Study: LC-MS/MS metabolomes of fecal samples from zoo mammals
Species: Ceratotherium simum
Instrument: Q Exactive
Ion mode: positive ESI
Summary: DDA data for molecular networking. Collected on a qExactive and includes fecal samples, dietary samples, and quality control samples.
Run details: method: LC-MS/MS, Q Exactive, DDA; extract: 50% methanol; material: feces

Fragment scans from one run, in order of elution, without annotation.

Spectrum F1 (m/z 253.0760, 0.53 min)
<pre>
161.0294   999
234.9610   469
216.9504   344
207.0710   142
133.0347   63
234.9956   60
84.9596   56
179.0406   33
</pre>

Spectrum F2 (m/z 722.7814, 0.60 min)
<pre>
96.9218   999
216.9225   886
112.8957   885
80.9478   705
98.9190   494
114.8931   308
206.8938   285
256.8203   239
208.8910   239
218.9199   220
82.9448   220
304.8265   201
302.8287   188
90.9766   185
318.8030   181
266.8488   175
274.7933   159
224.8650   150
198.8622   148
226.9521   145
196.8652   130
232.8959   129
222.8678   117
264.8517   114
244.8702   109
272.7931   108
254.8233   93
158.9643   86
</pre>

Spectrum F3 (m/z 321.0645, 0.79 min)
<pre>
229.0180   999
228.9794   846
246.9886   440
211.0076   159
199.0081   148
223.0113   70
172.9518   56
228.0227   48
241.0219   39
149.0122   36
154.9817   32
</pre>

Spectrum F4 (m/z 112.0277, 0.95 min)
<pre>
84.0149   999
93.0202   809
75.0096   179
56.9651   150
57.0337   54
90.0148   53
99.0202   47
70.0287   31
</pre>

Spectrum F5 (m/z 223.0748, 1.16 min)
<pre>
223.0754   999
149.0388   755
149.0123   551
135.0233   350
182.9504   343
167.0493   302
153.0339   190
131.0015   135
123.0230   123
167.0228   118
164.9843   114
95.0855   46
205.0381   29
121.1012   25
137.0386   25
205.1219   24
</pre>

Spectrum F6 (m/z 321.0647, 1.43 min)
<pre>
229.0183   999
246.9785   250
228.9756   159
199.0078   145
211.0078   132
221.0104   76
228.0228   53
</pre>

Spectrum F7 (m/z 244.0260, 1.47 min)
<pre>
221.0105   999
202.9999   150
164.9844   139
244.0259   37
146.9739   31
158.9807   30
</pre>

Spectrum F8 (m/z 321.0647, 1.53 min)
<pre>
229.0184   999
246.9789   217
199.0072   162
228.9787   123
211.0074   119
221.0109   39
</pre>

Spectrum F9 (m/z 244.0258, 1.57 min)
<pre>
221.0104   999
164.9845   147
202.9999   136
190.9996   39
244.0265   38
146.9740   31
</pre>

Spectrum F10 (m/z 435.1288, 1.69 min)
<pre>
255.0304   999
237.0643   894
219.0541   849
399.1525   80
98.9844   38
176.0622   36
134.0762   33
</pre>

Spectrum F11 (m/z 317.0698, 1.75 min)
<pre>
243.0341   999
317.0708   558
237.0642   220
219.0541   214
269.0493   156
225.0237   120
187.0077   112
199.0085   91
168.9973   67
163.0277   51
213.0238   48
242.0381   45
229.0182   41
211.0084   41
154.9823   40
</pre>

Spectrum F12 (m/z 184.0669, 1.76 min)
<pre>
119.0359   999
113.9637   425
128.0411   218
127.0219   143
131.9741   135
141.9587   133
147.0490   124
159.9690   97
72.9371   84
112.0281   68
110.0307   57
57.0338   46
184.0673   43
103.0228   39
164.9843   35
75.0439   34
89.0598   31
161.0295   31
90.9477   30
</pre>

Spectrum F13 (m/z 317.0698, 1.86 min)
<pre>
243.0341   999
317.0708   395
219.0536   148
237.0643   146
187.0078   107
225.0238   75
269.0498   64
242.0385   62
235.0256   35
</pre>

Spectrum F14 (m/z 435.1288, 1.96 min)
<pre>
237.0642   999
219.0536   910
255.0301   825
399.1544   74
260.0788   31
235.0272   31
</pre>

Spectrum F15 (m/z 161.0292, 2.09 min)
<pre>
161.0294   999
133.0345   757
151.0452   220
113.9637   209
112.0279   122
120.0141   113
111.0089   109
140.0413   93
103.0238   82
131.9741   80
133.0645   76
121.0340   50
72.9372   45
146.9737   44
</pre>

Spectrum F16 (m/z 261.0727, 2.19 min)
<pre>
149.0121   999
223.0483   657
186.9856   576
261.0706   432
131.0017   284
168.9754   235
167.0222   210
189.9925   141
243.0800   138
208.0030   107
242.1400   85
158.1182   77
86.0966   75
175.0290   62
</pre>

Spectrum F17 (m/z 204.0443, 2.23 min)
<pre>
163.0178   999
181.0286   476
145.0075   332
81.0005   86
151.0181   75
133.0077   58
121.9580   55
186.0583   45
124.1123   42
162.0304   37
</pre>

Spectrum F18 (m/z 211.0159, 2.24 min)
<pre>
169.9898   999
146.9738   909
164.9845   254
188.0002   101
135.0232   85
111.9844   67
174.0423   65
136.0266   64
113.9637   61
88.9683   40
123.0231   36
</pre>

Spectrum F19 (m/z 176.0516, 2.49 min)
<pre>
125.0025   999
135.0232   744
123.0232   549
106.9919   505
153.0336   462
158.0030   439
149.0121   431
151.9374   269
97.0075   207
131.0014   203
101.0595   189
133.9267   169
176.0541   138
92.9002   124
167.0232   115
139.0335   98
148.0187   90
118.0547   82
123.9980   51
148.0390   46
114.0247   39
119.0361   33
152.9646   32
159.0764   31
130.0084   31
</pre>

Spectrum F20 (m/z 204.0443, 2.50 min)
<pre>
163.0179   999
181.0285   448
145.0075   328
186.1124   91
121.9577   76
151.0178   74
100.0392   65
81.0004   64
144.1018   44
133.0077   41
186.1487   40
139.9816   35
176.0704   33
124.1122   31
</pre>

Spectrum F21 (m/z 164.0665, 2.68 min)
<pre>
100.0243   999
118.0348   335
115.0866   227
121.9578   208
105.0335   194
82.0137   183
149.0120   127
123.9548   124
123.0402   104
145.0075   56
132.0497   42
139.9819   42
151.0183   41
131.0013   41
141.0509   37
</pre>

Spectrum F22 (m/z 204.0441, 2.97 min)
<pre>
163.0178   999
181.0285   467
145.0075   309
121.9578   134
151.0182   93
139.9819   60
81.0005   49
133.0076   41
</pre>

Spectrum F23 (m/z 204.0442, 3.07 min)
<pre>
163.0178   999
181.0285   455
145.0075   334
121.9578   164
151.0182   94
133.0073   59
139.9819   55
81.0003   47
162.0310   39
</pre>

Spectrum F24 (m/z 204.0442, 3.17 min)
<pre>
163.0178   999
181.0285   458
145.0075   325
121.9578   164
151.0181   76
139.9818   61
133.0074   46
162.0307   35
81.0004   32
</pre>

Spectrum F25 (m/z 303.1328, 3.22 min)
<pre>
162.0550   999
286.1069   518
230.1169   239
142.0864   238
226.0858   124
180.0804   121
224.1066   107
212.1070   99
261.1227   97
239.0707   97
188.0703   96
141.0783   84
116.0706   80
140.0709   80
222.0913   76
86.0964   75
184.1127   37
285.1240   34
258.1120   32
137.0601   32
123.0442   31
</pre>

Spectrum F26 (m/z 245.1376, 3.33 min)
<pre>
86.0964   999
245.1347   195
222.9930   90
149.0121   62
216.1021   56
208.8444   51
221.9313   50
117.8581   45
99.1144   43
219.2396   38
84.0660   34
</pre>

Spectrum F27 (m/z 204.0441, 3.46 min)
<pre>
163.0178   999
181.0286   451
145.0076   354
121.9578   200
151.0181   83
139.9819   78
133.0075   49
81.0004   44
162.0310   37
</pre>

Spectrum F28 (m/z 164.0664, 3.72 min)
<pre>
100.0243   999
118.0348   306
82.0137   192
115.0866   152
123.0402   117
105.0335   115
121.9579   96
164.0699   86
149.0121   82
123.9548   70
141.0507   50
</pre>

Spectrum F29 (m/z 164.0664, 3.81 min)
<pre>
100.0242   999
118.0348   333
82.0137   197
115.0866   165
123.0401   131
121.9578   112
105.0335   101
149.0122   79
164.0697   68
123.9547   68
141.0507   57
131.0017   36
</pre>

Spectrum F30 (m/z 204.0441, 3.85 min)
<pre>
163.0178   999
181.0285   453
145.0075   312
121.9578   238
151.0181   87
139.9816   61
139.9686   44
162.0306   42
81.0005   34
133.0077   33
186.0340   32
</pre>
